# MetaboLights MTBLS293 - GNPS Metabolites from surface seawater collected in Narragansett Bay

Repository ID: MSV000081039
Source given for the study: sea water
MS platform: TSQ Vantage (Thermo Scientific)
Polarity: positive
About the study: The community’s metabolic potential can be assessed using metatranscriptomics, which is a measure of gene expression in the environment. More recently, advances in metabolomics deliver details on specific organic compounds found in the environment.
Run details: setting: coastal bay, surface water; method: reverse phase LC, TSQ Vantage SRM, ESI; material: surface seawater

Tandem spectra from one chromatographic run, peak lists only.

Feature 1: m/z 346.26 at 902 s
HIGH (>33%)	311.006	293.059	275.180	212.978	172.909
MID (8-33%)	328.262	154.958	329.133
LOW (<8%)	283.302	310.094	201.174	279.011	146.165	228.141	290.148	273.144	275.697	301.064	257.150	241.072	233.174	265.034

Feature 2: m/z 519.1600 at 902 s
HIGH (>33%)	347.116	421.038	501.198	329.151
MID (8-33%)	393.184
LOW (<8%)	482.989	455.407	473.151	365.252	347.979	449.249	359.313	391.047	403.086	483.577	427.239	477.198	377.303	444.701

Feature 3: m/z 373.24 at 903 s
HIGH (>33%)	281.174	355.165	263.095	299.151
MID (8-33%)	355.874	337.242	327.081	229.106	197.177	239.181	187.087	169.044	253.082	354.417	177.098	183.082	215.096	211.259	225.067	328.195	301.289	131.096

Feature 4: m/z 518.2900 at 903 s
HIGH (>33%)	501.085	347.072
MID (8-33%)	329.312	420.947	500.250	427.146	482.999	391.284	481.985
LOW (<8%)	509.832	450.789	421.459	403.034	443.846	494.827	277.222	320.011	219.224	328.057	420.150	472.115	228.070

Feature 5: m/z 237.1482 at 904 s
HIGH (>33%)	160.003	220.085
MID (8-33%)	177.987	181.993	159.090	180.956	164.064	136.128	177.063
LOW (<8%)	192.068	174.077	202.120	162.112	150.145	132.030	134.043	121.997	196.087	163.136	176.054	135.062	137.950

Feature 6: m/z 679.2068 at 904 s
HIGH (>33%)	635.208	599.214
MID (8-33%)	601.161	636.288	356.977	661.149
LOW (<8%)	573.229	591.242	617.232	600.242	592.777

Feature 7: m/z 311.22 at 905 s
HIGH (>33%)	293.087	275.071
LOW (<8%)	269.166	278.993	304.887	230.108	251.112	236.951	213.177	173.018	270.746	302.301	153.187	220.861

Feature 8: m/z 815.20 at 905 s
HIGH (>33%)	455.016	796.364	797.392	778.845	518.371
MID (8-33%)	448.197
LOW (<8%)	768.750

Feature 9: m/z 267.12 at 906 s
HIGH (>33%)	249.097
MID (8-33%)	220.992	146.911	193.079	121.109	110.903
LOW (<8%)	157.179	138.966	175.133	203.043	195.134	224.258	223.260	119.072	108.916	236.040	247.019	176.979	258.131	207.149	225.810	265.232

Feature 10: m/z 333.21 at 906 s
HIGH (>33%)	315.164
MID (8-33%)	297.300	287.040	279.279	324.281	259.196
LOW (<8%)	261.128	201.116	187.092	148.952	217.142	189.038	301.279	213.173	255.036	234.990	177.126	170.998	167.127	203.149	241.078	250.717

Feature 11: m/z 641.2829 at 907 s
HIGH (>33%)	582.427	477.278	389.340	305.005	623.360	624.435	435.486	379.405	628.730	457.086	323.201	492.356	511.507	594.703	581.384
MID (8-33%)	494.477	427.246	397.315	495.010	230.927	303.209	306.286

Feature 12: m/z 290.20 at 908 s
HIGH (>33%)	253.869	272.054	245.119	273.139	263.086
MID (8-33%)	248.792	248.225	232.169	229.157	234.907	254.933	155.202	247.177	271.319	234.198
LOW (<8%)	105.067	222.203	195.229	214.201	237.084	173.029	275.129

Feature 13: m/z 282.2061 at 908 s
HIGH (>33%)	133.955	264.106	211.056	241.043
MID (8-33%)	250.100	208.869	237.001	222.185	272.991	265.158	172.205	171.040	108.903	262.056	266.249	254.913
LOW (<8%)	118.865	203.092	105.981	235.756	212.035	85.061

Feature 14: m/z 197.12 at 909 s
HIGH (>33%)	179.067	134.996
MID (8-33%)	161.006
LOW (<8%)	106.953	133.000

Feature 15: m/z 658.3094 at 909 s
HIGH (>33%)	623.398	641.326	511.938	597.261	438.818	430.404	635.352	562.649	248.184
MID (8-33%)	578.574	510.953	615.994	616.618	642.194	301.196	389.035	612.948	602.076	563.195	476.363	372.807
LOW (<8%)	593.293

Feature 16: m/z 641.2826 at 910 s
HIGH (>33%)	624.081	610.147	606.197	398.855	608.268
MID (8-33%)	456.328	605.230	569.228	581.141	597.819	586.203	332.989	596.043	625.167	618.881	434.035
LOW (<8%)	563.391	538.083

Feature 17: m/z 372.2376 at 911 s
HIGH (>33%)	337.251	354.204	319.214	363.307	249.200	354.924	309.180	258.928
MID (8-33%)	147.070	266.969	326.986	128.997	260.138	227.004	326.242	241.891	241.048	175.075	331.000	363.829	209.211	246.961

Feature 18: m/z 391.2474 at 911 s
HIGH (>33%)	148.952	374.220	150.009
MID (8-33%)	280.048	166.983	279.020	282.229	264.197
LOW (<8%)	356.351	375.200	258.169	318.345	168.003	348.145	275.078	215.091	198.095	214.122	299.144	238.212	145.084	139.038

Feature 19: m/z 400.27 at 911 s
HIGH (>33%)	319.132	337.082	364.100	267.202	382.311
MID (8-33%)	249.132	365.213	176.909	383.124	175.021	227.211	245.149	252.995	381.797	384.752	157.134	340.211	311.313	181.009	323.338	347.205	209.158

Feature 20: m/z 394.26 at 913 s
HIGH (>33%)	376.219	316.232	299.160
MID (8-33%)	358.087	281.174
LOW (<8%)	334.269	317.269	239.143	171.119	263.270	197.004	253.277	348.887

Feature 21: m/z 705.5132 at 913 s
HIGH (>33%)	688.367
MID (8-33%)	670.080	687.855	656.174	508.340	504.881
LOW (<8%)	634.243	689.264	292.203	674.384	457.449	421.005	589.117	607.368	501.837	697.370	395.197	647.116	518.118	652.587	352.156	590.444

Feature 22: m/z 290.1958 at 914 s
HIGH (>33%)	273.069	167.046
MID (8-33%)	255.082	219.086	213.077	246.180	245.198	242.182	231.088
LOW (<8%)	209.913	196.946	171.217	175.038	258.998	181.154	217.041	203.002	229.201	173.168	147.030	153.078

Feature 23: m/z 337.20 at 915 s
HIGH (>33%)	319.082	267.113
MID (8-33%)	245.173	199.119	320.192	301.301	227.252	175.027
LOW (<8%)	161.035	176.812	293.273	195.113	164.951	157.013	207.120	248.074	296.105	291.037	309.856	147.021	216.880	129.009

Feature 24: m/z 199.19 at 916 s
HIGH (>33%)	157.940	181.095
MID (8-33%)	135.029	157.021	178.130	163.074	153.012	170.991	186.891	83.933	97.978	97.098	107.972	69.927	122.134
LOW (<8%)	107.006	115.077	110.998	142.941	129.094	179.150	96.047

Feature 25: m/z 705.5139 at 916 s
HIGH (>33%)	689.133	671.323
MID (8-33%)	578.377	591.098	371.155	509.334	580.178	562.487	630.283	403.257	244.824	430.507	614.163	690.705	648.893
LOW (<8%)	653.427	456.997	411.174	317.011	489.951	627.335	425.362

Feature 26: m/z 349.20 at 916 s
HIGH (>33%)	331.035	313.145
MID (8-33%)	295.270	257.067	291.053	144.900	285.136
LOW (<8%)	183.115	199.136	185.238	215.159	148.934	212.054	221.232	267.050	195.032	302.718	233.110	253.239	282.743	216.968	153.056

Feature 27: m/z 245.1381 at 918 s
HIGH (>33%)	188.019	187.047
MID (8-33%)	228.056
LOW (<8%)	170.083	111.914	110.983	169.068	130.083

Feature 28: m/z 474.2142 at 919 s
HIGH (>33%)	437.234	394.145	456.561	456.009	393.023	411.221	455.161
MID (8-33%)	427.979	458.255	349.292	410.242	317.090	411.788	438.414	291.361	403.300	465.504	358.905	345.094	297.147	426.166	429.843

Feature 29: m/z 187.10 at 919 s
HIGH (>33%)	110.968	128.931
MID (8-33%)	168.936	145.906	100.969
LOW (<8%)	124.868	159.004	145.053	104.996	96.997	142.982	122.971	82.867	87.980	95.069	130.043

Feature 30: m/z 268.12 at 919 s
HIGH (>33%)	250.156
MID (8-33%)	258.897	212.091	240.199	224.229	225.179	222.921	226.226
LOW (<8%)	159.061	185.156	206.881	121.139	250.970	227.086	252.992	232.809	95.118	213.933	183.156	194.116	232.160	249.141

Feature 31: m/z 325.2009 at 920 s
HIGH (>33%)	307.152	269.108
MID (8-33%)	268.078	289.164
LOW (<8%)	151.071	279.219	267.110	153.052	271.183	205.249	281.074	134.872	137.107	233.041	263.012	191.093

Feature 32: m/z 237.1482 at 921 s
HIGH (>33%)	159.011	219.085	177.024	181.018
MID (8-33%)	201.050	173.071	191.121
LOW (<8%)	163.098	149.098	137.016	135.018	194.960	161.061	131.059	121.081	208.983	175.084	133.135	157.003	109.055	153.066	119.105

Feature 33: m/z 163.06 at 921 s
HIGH (>33%)	106.915
MID (8-33%)	120.892	116.958	144.940	141.874	134.868	121.850	150.864
LOW (<8%)	90.958	100.962	139.155

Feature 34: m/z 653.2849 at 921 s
HIGH (>33%)	635.020	539.051
MID (8-33%)	280.911	616.806	407.286	603.616	231.991	495.143	561.136	573.177	403.014	373.902	391.476	397.330	421.285	653.284	298.992	521.116	551.040	317.368	599.338
LOW (<8%)	257.113

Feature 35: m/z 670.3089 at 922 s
HIGH (>33%)	537.255	652.402	562.347	651.699	627.152	317.113
MID (8-33%)	384.456	405.115	636.709	195.044	634.192	535.796	633.208
LOW (<8%)	617.167	526.250

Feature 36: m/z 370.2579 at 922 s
HIGH (>33%)	317.040	299.218
MID (8-33%)	352.983	352.061	281.164	334.953
LOW (<8%)	334.289	289.115	316.277	351.228	328.192	263.114	326.099	327.242	306.990	360.782	329.252

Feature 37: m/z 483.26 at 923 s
HIGH (>33%)	321.215	465.234	447.329
MID (8-33%)	229.185	429.282	448.393	387.267	345.219	391.130
LOW (<8%)	303.262	463.688	319.231	239.239	363.199	267.081	405.178	438.142	399.182	411.231	366.885	272.229	280.758

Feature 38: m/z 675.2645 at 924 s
HIGH (>33%)	357.171	565.166	341.012	583.098	657.187	485.124
MID (8-33%)	467.123	546.993	259.218
LOW (<8%)	339.119	441.286	448.984	639.098	621.005	429.048	638.325	491.421	423.177	483.234	529.329	511.191

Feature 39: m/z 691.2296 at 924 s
HIGH (>33%)	356.966
MID (8-33%)	673.147
LOW (<8%)	655.165	265.067	297.073	354.944	621.157	247.145	599.156	581.227

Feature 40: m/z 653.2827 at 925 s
HIGH (>33%)	635.870	497.104	618.236
MID (8-33%)	555.304	609.201	387.997	437.150	425.370	402.483	423.904	573.284	198.124	561.858	549.132	601.164	608.380
LOW (<8%)	463.048	281.117	360.123	280.083	267.167	538.083

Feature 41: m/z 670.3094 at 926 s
HIGH (>33%)	653.927	553.147	654.885	629.222	455.472	634.183
MID (8-33%)	596.218	225.180	617.893	551.270	571.330	527.205	643.671	619.108	493.115	391.308
LOW (<8%)	592.461

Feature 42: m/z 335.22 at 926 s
HIGH (>33%)	317.192	299.186
MID (8-33%)	281.173	316.669
LOW (<8%)	252.984	263.146	239.175	147.176	318.145	275.138	261.308	197.159	205.144	279.230	207.215	208.955	223.093	288.908	235.192	120.981	243.138	245.262

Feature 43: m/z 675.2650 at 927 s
HIGH (>33%)	565.144	357.167	341.017	583.167	485.031	657.133
MID (8-33%)	566.104	467.107	358.234	584.269	658.153	259.014	547.180	486.252	468.251	341.991
LOW (<8%)	441.136	339.189	640.072	548.200	639.140	375.321

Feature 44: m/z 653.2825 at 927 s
HIGH (>33%)	636.404	440.865	637.627	638.159	618.475	254.174	545.198	456.935	489.224
MID (8-33%)	561.056	368.360	395.231	574.284	597.540	501.278	491.035	559.531	508.534
LOW (<8%)	341.333	515.333

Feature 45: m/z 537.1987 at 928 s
HIGH (>33%)	311.145	519.181	201.057	219.236
MID (8-33%)	183.165	426.962	329.148	191.022	221.201	417.328	437.335	413.227	456.955	500.882	528.467	231.075
LOW (<8%)	505.397	391.279	217.085	377.207	518.310	490.809

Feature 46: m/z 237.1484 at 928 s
HIGH (>33%)	160.031	220.213	178.073
MID (8-33%)	180.967	181.967	131.951	163.961	196.214	163.040	202.083	150.039	158.177	173.993	197.081	177.190	203.163	159.028	217.864	193.055	210.260
LOW (<8%)	206.043	116.969

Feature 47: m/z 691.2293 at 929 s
HIGH (>33%)	356.961
MID (8-33%)	673.188	655.231	358.029
LOW (<8%)	674.164	599.255	265.063	297.116	656.152	354.996	621.146	622.112	246.903

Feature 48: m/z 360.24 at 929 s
HIGH (>33%)	297.006	314.948
MID (8-33%)	342.082
LOW (<8%)	307.203	279.187	323.871	293.100	289.302	291.123	343.105	191.214	309.251	275.323	151.081	181.185	173.140	332.259	149.118	175.060	227.095	273.190	324.992

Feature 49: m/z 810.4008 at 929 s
HIGH (>33%)	432.199	450.212
MID (8-33%)	792.390	367.063	613.307
LOW (<8%)	404.084	696.188	678.169	317.999	333.064	650.149	480.986	349.184

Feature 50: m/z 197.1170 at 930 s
HIGH (>33%)	179.016	135.028
MID (8-33%)	161.020
LOW (<8%)	107.060	133.029

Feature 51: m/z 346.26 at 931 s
HIGH (>33%)	210.846	293.016	328.237	275.212
MID (8-33%)	193.183	311.233	310.665	305.112	287.305	252.984
LOW (<8%)	283.013	313.754	329.121	292.096	257.152	271.876	148.871	157.135	286.235	331.827	258.145	176.928

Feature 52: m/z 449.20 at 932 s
HIGH (>33%)	362.863
MID (8-33%)	430.931	345.007	413.156	276.956	259.045
LOW (<8%)	191.029	431.799	381.455	375.029

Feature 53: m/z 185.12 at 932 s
HIGH (>33%)	166.938
MID (8-33%)	143.883	143.025
LOW (<8%)	157.149	153.087	149.133	129.031	141.072	135.038	110.926	121.145	123.010

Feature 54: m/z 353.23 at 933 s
HIGH (>33%)	335.181	317.149	299.224
MID (8-33%)	281.174	197.085
LOW (<8%)	210.999	344.186	193.071	263.213	171.158	277.109	259.215	185.020	253.178

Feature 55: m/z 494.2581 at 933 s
HIGH (>33%)	362.931	448.949	345.002
MID (8-33%)	276.914	258.902	431.028
LOW (<8%)	190.919	154.906	363.433	482.375

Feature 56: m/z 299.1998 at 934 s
HIGH (>33%)	281.179	263.153
MID (8-33%)	239.175	253.235	199.131	185.132	257.105	197.025	221.065	211.059	264.062	243.121	225.163	271.146	128.927	171.030
LOW (<8%)	299.200	237.085	183.122	157.008	215.115	207.040

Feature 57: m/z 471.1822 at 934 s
HIGH (>33%)	367.187	281.038	385.153	299.150
MID (8-33%)	213.150	194.943	453.163
LOW (<8%)	407.164	368.178	281.750	412.997	427.148	424.980

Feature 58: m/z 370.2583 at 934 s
HIGH (>33%)	319.067	337.382	355.080	258.900	227.034	336.876	213.159
MID (8-33%)	128.928	240.883	301.142	146.932	354.238	309.170	231.105	267.172	260.116	326.827	245.082	336.240	313.071	263.186	241.791

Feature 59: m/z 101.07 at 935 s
HIGH (>33%)	82.965
MID (8-33%)	57.946
LOW (<8%)	54.917	72.917

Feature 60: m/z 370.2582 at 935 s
HIGH (>33%)	300.085	258.912	354.052	146.906	128.954	353.111	240.803	318.022
MID (8-33%)	336.203	325.186	299.165	110.952	338.981	226.931	335.207	237.249	247.281
LOW (<8%)	317.122	331.115	264.030	329.088	243.071

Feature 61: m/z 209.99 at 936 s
HIGH (>33%)	192.136	168.868	191.088	127.036	194.167
MID (8-33%)	193.117	181.195	162.950	166.957	165.132	150.883	174.063	153.907	127.942	108.971	168.005	180.003
LOW (<8%)	153.117	135.056	107.075	102.956	131.077

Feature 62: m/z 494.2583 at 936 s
HIGH (>33%)	363.906	449.935	346.049
MID (8-33%)	362.953	344.956	432.144	449.038	278.022	258.902	277.006	259.973	241.891
LOW (<8%)	450.546	453.126	477.165	459.341	276.231	340.174	403.335	433.668	430.770	440.838

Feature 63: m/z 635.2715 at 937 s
HIGH (>33%)	617.055	502.653
MID (8-33%)	591.334	299.143	510.146	317.327	617.630	568.292	525.135	537.795	268.968	528.216	409.070	468.989	464.453	480.662	197.148	599.197	421.205	543.117
LOW (<8%)	447.113	351.043
